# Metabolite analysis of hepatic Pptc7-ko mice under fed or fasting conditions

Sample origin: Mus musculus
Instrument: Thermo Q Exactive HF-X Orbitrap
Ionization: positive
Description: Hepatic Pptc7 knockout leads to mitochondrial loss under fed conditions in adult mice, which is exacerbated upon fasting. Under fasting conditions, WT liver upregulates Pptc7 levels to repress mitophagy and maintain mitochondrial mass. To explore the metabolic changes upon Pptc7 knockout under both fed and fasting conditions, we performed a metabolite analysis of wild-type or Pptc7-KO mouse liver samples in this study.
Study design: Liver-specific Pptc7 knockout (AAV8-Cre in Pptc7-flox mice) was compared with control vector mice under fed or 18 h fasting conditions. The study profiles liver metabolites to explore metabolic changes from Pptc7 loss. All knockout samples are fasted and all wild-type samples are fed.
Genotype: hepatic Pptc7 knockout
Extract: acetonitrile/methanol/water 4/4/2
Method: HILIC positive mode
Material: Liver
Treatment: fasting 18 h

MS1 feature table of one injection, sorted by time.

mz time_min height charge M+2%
393.169 10.66 6.5e5 - -
625.116 10.66 5.6e5 - -
247.094 10.66 4.6e5 - -
291.119 10.66 4.0e5 - -
98.060 10.66 4.0e5 - -
303.137 10.66 3.7e5 - -
426.991 10.66 3.7e5 - -
164.092 10.66 3.4e5 - -
597.219 10.66 3.2e5 - -
315.130 10.66 2.9e5 - -
277.139 10.66 2.8e5 - -
144.066 10.67 2.1e6 1 -
96.045 10.67 8.8e5 - -
386.068 10.67 6.5e5 - -
134.081 10.67 5.3e5 - -
80.050 10.67 4.4e5 - -
535.163 10.67 3.2e5 - -
470.144 10.67 3.1e5 - -
937.154 10.68 1.1e6 - -
809.522 10.68 9.3e5 1 -
225.054 10.68 4.3e5 - -
148.060 10.68 3.4e5 - -
754.158 10.69 1.4e6 1 -
308.441 10.69 9.4e5 - -
291.064 10.69 6.9e5 - -
142.032 10.69 5.2e5 - -
245.059 10.69 4.4e5 - -
146.963 10.69 4.2e5 - -
309.419 10.69 3.6e5 - -
712.092 10.69 3.4e5 - -
177.033 10.70 7.6e5 - -
76.022 10.70 7.5e5 - -
306.075 10.70 7.1e5 - -
290.080 10.70 2.9e5 - -
233.059 10.71 2.2e6 - -
203.139 10.71 1.3e6 - -
162.022 10.71 1.2e6 - -
637.157 10.71 8.7e5 1 -
332.068 10.71 5.9e5 - -
146.641 10.71 5.8e5 - -
